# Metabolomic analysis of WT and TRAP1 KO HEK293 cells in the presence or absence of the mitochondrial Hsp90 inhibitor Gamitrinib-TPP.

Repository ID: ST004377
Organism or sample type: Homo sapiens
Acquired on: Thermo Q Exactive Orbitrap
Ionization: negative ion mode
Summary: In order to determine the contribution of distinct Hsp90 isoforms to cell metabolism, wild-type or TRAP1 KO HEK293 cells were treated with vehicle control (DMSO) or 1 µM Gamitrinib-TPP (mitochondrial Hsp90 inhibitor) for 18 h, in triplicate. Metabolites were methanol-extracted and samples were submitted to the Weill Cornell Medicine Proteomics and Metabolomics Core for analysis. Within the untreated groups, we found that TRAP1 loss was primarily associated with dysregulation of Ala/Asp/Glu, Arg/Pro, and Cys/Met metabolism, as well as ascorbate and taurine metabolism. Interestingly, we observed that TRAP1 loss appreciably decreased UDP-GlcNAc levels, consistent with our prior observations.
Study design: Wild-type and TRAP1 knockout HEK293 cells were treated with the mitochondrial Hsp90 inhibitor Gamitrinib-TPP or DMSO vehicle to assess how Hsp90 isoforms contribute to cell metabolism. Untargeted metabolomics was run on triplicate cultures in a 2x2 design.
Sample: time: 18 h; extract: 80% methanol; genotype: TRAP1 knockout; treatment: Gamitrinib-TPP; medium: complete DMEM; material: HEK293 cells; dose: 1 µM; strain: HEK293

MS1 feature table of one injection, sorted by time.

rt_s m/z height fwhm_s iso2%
941 154.966 1.6e5 25 -
941 216.981 6.0e4 26 -
941 339.200 3.3e4 66 -
941 174.939 3.1e4 49 -
942 380.935 6.0e4 105 -
942 142.026 4.5e4 348 -
942 446.964 3.0e4 67 -
943 139.938 3.3e4 68 -
945 78.959 2.5e5 7 -
945 137.941 2.1e5 62 -
945 173.046 3.9e4 292 -
945 136.949 3.0e4 28 -
946 254.929 6.0e4 55 -
946 486.856 3.6e4 33 -
946 274.907 3.4e4 134 -
946 442.873 2.3e4 12 -
947 340.924 3.0e4 7 -
947 236.918 2.6e4 36 -
947 345.016 2.4e4 8 -
948 271.473 1.3e5 20 -
948 154.975 4.6e4 55 -
948 229.954 2.6e4 37 -
950 254.921 1.6e5 82 -
950 236.911 7.8e4 78 -
950 294.881 7.7e4 53 -
950 301.985 3.6e4 13 -
950 174.939 3.3e4 16 -
950 138.980 2.9e4 101 -
951 253.924 2.6e5 59 -
951 270.935 1.6e5 63 -
951 390.869 1.4e5 54 -
951 313.891 1.2e5 54 -
951 235.913 1.2e5 83 -
951 314.889 6.3e4 57 -
951 372.858 5.5e4 46 -
951 565.951 4.6e4 22 -
951 504.867 4.0e4 43 -
951 202.943 3.5e4 96 -
951 474.843 3.3e4 49 -
951 131.091 2.5e4 20 -
952 408.879 1.7e5 51 -
952 442.018 1.7e5 20 -
952 426.890 1.4e5 53 -
952 543.966 9.9e4 20 -
952 96.988 3.2e4 262 -
952 155.008 3.1e4 82 -
952 396.865 2.6e4 37 -
952 89.027 2.4e4 5 -
954 162.956 5.7e4 55 -
954 603.977 4.1e4 16 -
954 95.980 2.9e4 51 -
955 301.484 1.2e5 21 -
955 271.974 3.6e4 20 -
955 494.867 2.5e4 24 -
955 663.929 2.4e4 14 -
956 78.959 2.5e5 12 -
956 310.855 3.0e4 14 -
958 135.020 4.2e4 231 -
958 186.934 3.4e4 59 -
958 412.886 2.9e4 24 -
959 184.938 9.8e4 58 -
959 238.870 6.9e4 36 -
959 239.872 4.9e4 30 -
959 236.871 4.7e4 40 -
959 242.873 4.4e4 33 -
959 265.148 3.1e4 223 -
959 200.912 2.8e4 51 -
959 118.041 2.5e4 5 -
959 162.031 2.3e4 54 -
960 234.872 7.0e4 29 -
960 414.888 4.2e4 26 -
960 186.519 3.7e4 70 -
960 110.940 3.5e4 116 -
960 411.888 2.4e4 14 -
962 240.871 1.1e5 38 -
962 162.894 4.3e4 29 -
962 352.850 3.9e4 30 -
962 155.021 2.4e4 8 -
962 468.846 2.4e4 7 -
962 136.965 2.3e4 17 -
963 237.871 7.6e4 37 -
963 194.902 7.1e4 11 -
963 197.895 4.2e4 67 -
963 156.895 2.9e4 21 -
963 194.915 2.8e4 12 -
963 71.014 2.4e4 11 -
963 140.010 2.3e4 34 -
964 390.116 4.9e4 16 -
964 318.848 3.6e4 24 -
964 159.894 2.9e4 18 -
966 275.872 3.2e4 24 -
966 480.829 2.7e4 22 -
966 134.025 2.4e4 34 -
966 160.062 2.4e4 36 -
967 274.873 1.7e5 32 -
967 160.893 3.0e4 24 -
968 601.012 3.6e4 14 -
968 129.970 2.5e4 130 -
968 248.974 2.4e4 25 -
970 579.030 2.1e5 17 -
